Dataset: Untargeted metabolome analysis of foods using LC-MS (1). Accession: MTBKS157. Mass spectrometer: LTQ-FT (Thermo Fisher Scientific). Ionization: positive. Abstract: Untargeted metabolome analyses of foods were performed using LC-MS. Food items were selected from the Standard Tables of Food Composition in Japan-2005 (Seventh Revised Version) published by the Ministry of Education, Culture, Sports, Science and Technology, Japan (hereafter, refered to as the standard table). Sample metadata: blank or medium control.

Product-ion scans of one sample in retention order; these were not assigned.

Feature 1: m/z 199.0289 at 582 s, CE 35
82.964:141  92.909:74  96.928:155  109.043:53  110.966:121
114.046:54  120.997:95  157.937:1000  163.141:73  181.129:94

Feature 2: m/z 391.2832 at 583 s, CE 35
113.096:98  129.026:109  149.115:1000  150.040:70  167.031:62
263.310:212  278.942:359  280.055:324  322.357:132  356.843:45

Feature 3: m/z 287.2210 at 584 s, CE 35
174.910:406  198.867:356  213.078:123  223.022:157  224.995:324
230.859:134  242.118:120  259.011:457  269.270:1000  270.155:166

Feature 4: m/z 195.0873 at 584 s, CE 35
133.053:93  138.046:1000  153.946:69  177.102:151

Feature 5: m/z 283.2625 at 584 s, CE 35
89.040:145  135.024:185  163.009:216  182.911:210  213.218:155
241.168:123  241.916:431  247.265:1000  261.944:275  264.705:578

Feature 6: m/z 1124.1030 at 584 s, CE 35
312.847:132  837.263:527  991.367:1000

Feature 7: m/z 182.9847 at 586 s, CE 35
141.866:1000

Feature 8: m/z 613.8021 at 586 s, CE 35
217.809:180  283.187:273  483.767:119  573.484:985  596.268:180
604.307:905  607.143:1000  609.090:557

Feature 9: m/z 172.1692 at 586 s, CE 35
125.969:41  130.973:1000  135.955:30  154.060:141

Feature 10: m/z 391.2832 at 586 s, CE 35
149.028:1000  149.859:536  167.117:472  245.892:77  261.715:368
274.935:69  278.933:269  280.030:996  316.286:96  332.964:108

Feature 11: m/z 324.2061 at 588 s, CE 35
268.210:1000

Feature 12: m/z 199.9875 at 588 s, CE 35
158.835:1000  182.021:30

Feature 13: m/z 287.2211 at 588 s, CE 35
124.912:157  175.054:285  188.934:363  199.057:107  214.248:224
227.141:130  231.133:106  241.224:129  246.032:310  269.140:1000

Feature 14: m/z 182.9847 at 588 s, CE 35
141.907:1000

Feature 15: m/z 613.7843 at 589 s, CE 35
355.941:493  381.450:396  414.846:741  455.053:1000  472.995:385
475.258:694  524.899:245  590.923:664  605.865:128

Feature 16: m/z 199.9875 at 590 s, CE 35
158.910:1000

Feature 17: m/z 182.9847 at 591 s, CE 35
141.912:1000

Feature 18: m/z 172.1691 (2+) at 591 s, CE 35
112.935:52  130.789:1000  153.986:98

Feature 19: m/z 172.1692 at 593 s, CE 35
130.886:1000  154.055:88

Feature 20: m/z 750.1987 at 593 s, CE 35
659.884:181  700.565:1000

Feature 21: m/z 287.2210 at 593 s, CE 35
107.049:90  144.925:82  161.043:93  175.005:111  189.056:130
222.994:194  225.004:156  245.894:200  251.027:111  269.157:1000

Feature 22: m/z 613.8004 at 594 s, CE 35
397.484:390  415.312:107  531.084:1000  567.397:180  570.367:603
575.096:298  595.179:147

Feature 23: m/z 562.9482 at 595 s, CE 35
261.950:260  436.929:295  451.227:574  474.284:277  482.172:229
484.955:394  519.814:208  527.023:272  541.613:1000  545.199:298

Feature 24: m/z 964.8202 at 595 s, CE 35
772.729:418  944.852:1000

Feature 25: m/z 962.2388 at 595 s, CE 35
353.306:562  403.724:1000

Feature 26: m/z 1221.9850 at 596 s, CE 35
766.169:119  806.172:84  879.211:208  890.032:227  956.215:209
978.137:148  979.057:264  990.041:736  1090.068:1000  1194.827:150

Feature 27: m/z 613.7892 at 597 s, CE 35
358.088:916  472.754:563  507.001:704  567.241:615  587.810:1000
595.002:618  595.837:759  608.760:787

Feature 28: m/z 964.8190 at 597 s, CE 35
314.740:392  445.206:414  946.571:1000

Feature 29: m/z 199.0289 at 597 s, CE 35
81.047:72  82.947:128  97.960:99  107.061:71  114.156:60
121.076:106  125.072:63  157.944:1000  163.122:124  181.049:263

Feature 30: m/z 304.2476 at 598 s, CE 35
113.040:250  119.160:224  198.886:108  204.243:362  231.865:244
244.847:128  262.889:1000  263.877:448  275.163:158  281.792:311

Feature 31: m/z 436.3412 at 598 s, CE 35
148.003:56  273.200:61  279.229:69  356.333:53  364.842:58
389.945:139  391.038:1000  394.899:393  417.705:159  419.159:69

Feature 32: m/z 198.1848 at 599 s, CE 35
70.970:276  81.007:230  83.080:781  94.901:245  96.995:1000
99.132:400  114.143:239  121.031:398  156.936:884  170.004:250

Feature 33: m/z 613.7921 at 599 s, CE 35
357.133:226  431.050:667  535.362:165  540.925:252  568.086:571
569.932:314  589.098:386  595.745:1000  605.139:451

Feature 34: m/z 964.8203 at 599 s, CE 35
773.974:407  952.282:1000

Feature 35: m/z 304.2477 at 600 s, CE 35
136.062:33  169.167:92  183.153:109  218.958:33  255.027:104
262.881:628  263.771:246  283.830:117  285.809:197  286.822:1000

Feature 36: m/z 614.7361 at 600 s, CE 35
228.974:288  259.301:174  341.398:706  367.017:433  434.371:861
543.140:279  568.861:657  570.677:1000  597.811:461

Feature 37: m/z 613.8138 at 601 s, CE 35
442.277:207  455.347:117  473.110:107  480.585:227  534.940:369
542.155:149  579.774:1000  595.810:88  596.484:579

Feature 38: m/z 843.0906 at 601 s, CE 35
783.357:1000

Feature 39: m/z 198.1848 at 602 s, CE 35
80.956:247  82.994:405  93.100:209  96.936:899  106.959:238
109.032:193  120.959:236  125.100:208  127.975:199  156.852:1000

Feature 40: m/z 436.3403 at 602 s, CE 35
133.891:39  148.952:36  224.888:90  379.427:95  391.073:1000
399.962:61  419.274:54

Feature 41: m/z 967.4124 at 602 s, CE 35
599.609:749  812.184:581  920.535:1000  921.519:581

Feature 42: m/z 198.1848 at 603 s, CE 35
80.943:439  82.970:215  97.010:534  106.917:277  110.992:282
114.094:255  121.042:426  156.870:1000  169.969:269  179.990:391

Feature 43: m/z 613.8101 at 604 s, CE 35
265.237:1000  357.174:904  415.081:566  436.810:901  441.103:448
455.353:721  530.823:750  576.229:458  596.990:629  609.144:712

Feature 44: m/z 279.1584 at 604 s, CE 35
94.937:32  130.859:42  148.967:192  167.018:161  204.905:1000
220.995:52  232.932:81  237.823:172  243.101:36  261.125:209

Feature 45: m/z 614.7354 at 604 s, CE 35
161.034:354  577.572:1000  595.412:296  596.475:284

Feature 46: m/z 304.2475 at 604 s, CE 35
199.016:171  246.078:70  257.025:62  258.909:404  261.934:70
262.910:1000  263.769:524  265.079:45  280.896:99  281.778:104

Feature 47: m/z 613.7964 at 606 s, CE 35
472.895:146  539.269:271  600.410:1000

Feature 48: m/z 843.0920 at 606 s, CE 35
824.500:1000

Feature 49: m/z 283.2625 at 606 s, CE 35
88.916:70  133.009:43  137.028:59  149.097:113  151.023:48
177.096:262  213.230:67  227.071:42  247.296:273  265.182:1000

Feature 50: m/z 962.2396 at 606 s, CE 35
272.480:1000  642.375:412  900.395:449

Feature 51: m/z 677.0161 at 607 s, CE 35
309.332:137  519.469:173  655.559:841  658.997:1000  661.634:971
668.905:198

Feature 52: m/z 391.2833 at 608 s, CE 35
139.100:123  149.085:624  149.920:603  167.064:305  213.211:232
261.815:177  278.921:365  279.998:1000  303.083:146  374.124:164

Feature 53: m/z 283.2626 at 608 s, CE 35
133.056:72  176.874:78  190.989:124  212.935:82  239.105:56
241.190:199  241.961:211  247.181:301  255.269:63  265.240:1000

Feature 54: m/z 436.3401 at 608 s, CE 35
245.091:38  260.803:33  278.791:92  315.269:65  346.036:44
391.033:1000  415.444:67

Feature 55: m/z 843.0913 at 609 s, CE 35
325.194:107  661.710:279  807.717:339  824.687:1000

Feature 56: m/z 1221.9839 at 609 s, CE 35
762.370:83  767.312:180  858.221:93  878.135:489  890.350:417
978.170:509  979.064:136  989.951:602  1090.148:1000  1091.068:191

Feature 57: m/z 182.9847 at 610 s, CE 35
141.927:1000

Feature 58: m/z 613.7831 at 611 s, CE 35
264.211:343  275.310:319  288.060:406  357.315:419  358.090:420
497.181:364  550.167:1000  571.546:527  584.042:991  591.336:354

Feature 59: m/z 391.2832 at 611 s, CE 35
148.984:854  150.140:476  167.001:1000  261.754:371  280.151:540
288.075:267  300.194:142  350.878:189  356.313:107  374.812:381

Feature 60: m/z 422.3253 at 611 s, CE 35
246.893:34  256.757:38  280.222:44  377.184:84  381.194:60
388.050:169  390.961:1000

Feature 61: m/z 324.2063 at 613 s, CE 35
268.178:1000

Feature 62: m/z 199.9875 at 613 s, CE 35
158.906:1000  182.055:33

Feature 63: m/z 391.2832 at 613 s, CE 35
149.017:1000  149.961:203  166.887:149  167.933:453  261.191:152
279.029:304  279.967:352  347.104:100  350.926:185  355.798:146

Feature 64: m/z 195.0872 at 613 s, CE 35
88.962:87  109.902:57  133.003:105  138.038:1000  139.034:37
151.077:78  153.927:45  177.073:114

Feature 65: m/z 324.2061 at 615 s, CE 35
268.143:1000

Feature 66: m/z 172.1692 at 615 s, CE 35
130.886:1000  154.152:147

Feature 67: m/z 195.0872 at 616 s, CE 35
132.975:53  138.047:1000  153.044:53  153.980:84  166.903:71
177.016:196

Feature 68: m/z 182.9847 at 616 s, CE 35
141.906:1000

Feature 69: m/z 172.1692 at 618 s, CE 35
130.874:1000  137.093:40  160.858:72

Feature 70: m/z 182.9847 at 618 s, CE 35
81.023:83  104.895:261  122.957:104  137.036:255  139.105:630
142.969:129  148.025:121  155.035:81  165.090:1000

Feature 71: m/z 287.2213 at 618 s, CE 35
92.935:85  177.163:143  189.197:110  224.976:330  227.066:311
241.046:402  245.194:197  259.229:104  269.012:1000  269.995:240

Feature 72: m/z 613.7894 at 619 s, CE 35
158.092:325  264.984:365  309.200:462  415.362:1000  443.371:649
514.066:390  533.560:231  572.282:778

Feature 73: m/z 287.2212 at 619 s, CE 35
124.997:273  152.948:161  187.008:143  199.027:167  222.933:258
224.929:995  228.038:189  231.279:316  264.222:147  269.185:1000

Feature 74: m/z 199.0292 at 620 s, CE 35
68.993:64  83.022:88  96.932:262  106.954:108  110.998:145
121.041:102  128.172:126  157.887:1000  163.209:157  181.142:224

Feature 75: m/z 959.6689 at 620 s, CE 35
330.150:324  508.537:1000  826.950:424

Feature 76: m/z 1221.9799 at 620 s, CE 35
778.066:47  878.027:58  879.088:126  895.446:56  978.140:91
990.109:526  991.176:87  1070.421:77  1090.162:1000  1091.104:326

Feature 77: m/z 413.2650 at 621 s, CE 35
149.051:60  188.931:125  272.312:117  297.292:123  301.217:1000
325.188:59  336.752:77  339.981:71  372.297:103  395.471:583

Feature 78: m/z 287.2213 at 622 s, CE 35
146.992:125  172.920:46  191.215:50  214.192:60  225.069:396
227.083:235  229.240:79  246.947:118  269.059:1000  275.293:159

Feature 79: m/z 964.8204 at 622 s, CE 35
743.461:111  854.165:1000

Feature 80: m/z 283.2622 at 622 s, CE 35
80.974:102  109.142:128  132.969:101  141.052:168  163.187:164
172.938:103  194.992:108  227.131:106  247.163:304  265.195:1000

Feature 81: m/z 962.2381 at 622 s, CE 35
636.924:1000

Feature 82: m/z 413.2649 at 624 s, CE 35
170.987:31  204.840:53  301.213:1000  315.661:56  339.021:38
349.097:38  371.787:34  377.106:45  385.244:41  395.341:497

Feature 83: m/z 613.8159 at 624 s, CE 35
287.044:108  311.031:359  415.472:270  524.071:133  554.183:196
566.739:323  568.039:1000  578.225:246  595.796:357

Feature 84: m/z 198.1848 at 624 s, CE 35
83.000:393  85.909:149  92.913:184  94.980:238  96.898:272
109.053:230  156.906:1000  163.023:160  167.903:166  179.954:150

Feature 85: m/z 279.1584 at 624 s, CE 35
112.976:39  149.000:99  167.051:143  204.178:72  204.896:1000
221.116:119  233.021:67  251.108:66  261.167:48

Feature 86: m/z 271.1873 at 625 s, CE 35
134.053:99  171.122:146  182.894:56  195.118:86  212.803:53
225.274:279  253.103:1000  253.827:119

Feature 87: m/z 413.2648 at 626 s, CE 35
188.887:63  301.220:1000  384.464:41  395.422:549

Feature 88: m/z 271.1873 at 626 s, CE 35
147.137:817  149.985:223  154.817:508  171.021:402  172.981:377
224.790:228  229.176:308  243.247:222  248.071:213  253.040:1000

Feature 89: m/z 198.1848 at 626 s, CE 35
82.955:793  95.018:508  96.991:411  107.045:537  121.086:399
125.066:394  127.831:204  155.975:355  156.956:1000  180.056:692

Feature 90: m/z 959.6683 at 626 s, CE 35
806.618:1000

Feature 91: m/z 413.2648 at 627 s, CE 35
136.981:296  228.154:320  249.182:375  301.224:1000  302.098:709
355.199:346  359.101:332  360.116:275  366.006:452  368.318:397

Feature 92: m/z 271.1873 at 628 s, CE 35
146.951:402  175.023:223  197.187:126  225.204:75  229.192:353
229.826:211  238.944:103  243.258:204  253.256:1000  262.147:191

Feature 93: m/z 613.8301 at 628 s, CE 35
381.715:223  501.058:1000  541.764:330  584.344:630

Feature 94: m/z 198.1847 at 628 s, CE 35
72.095:155  82.972:226  94.952:241  96.861:472  100.038:251
114.145:269  121.041:263  156.932:1000  163.063:248  180.079:275

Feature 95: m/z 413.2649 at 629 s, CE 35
142.956:171  178.840:145  262.069:104  266.269:456  301.273:1000
302.090:519  355.109:105  395.714:58

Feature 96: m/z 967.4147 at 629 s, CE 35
903.567:252  920.774:1000

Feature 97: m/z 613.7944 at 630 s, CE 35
277.834:233  410.003:750  415.313:340  455.045:608  493.904:268
567.747:1000  569.020:821

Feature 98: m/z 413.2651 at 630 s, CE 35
190.120:236  191.983:166  205.220:144  301.246:686  302.256:1000
368.781:324  373.442:161  378.820:142  396.012:704  396.869:490

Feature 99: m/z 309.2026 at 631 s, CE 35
221.007:244  267.850:256  273.044:114  291.025:1000

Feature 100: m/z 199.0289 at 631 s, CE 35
86.031:155  96.891:143  107.099:94  110.894:69  121.148:130
125.020:72  140.092:111  157.991:1000  162.877:107  181.066:210
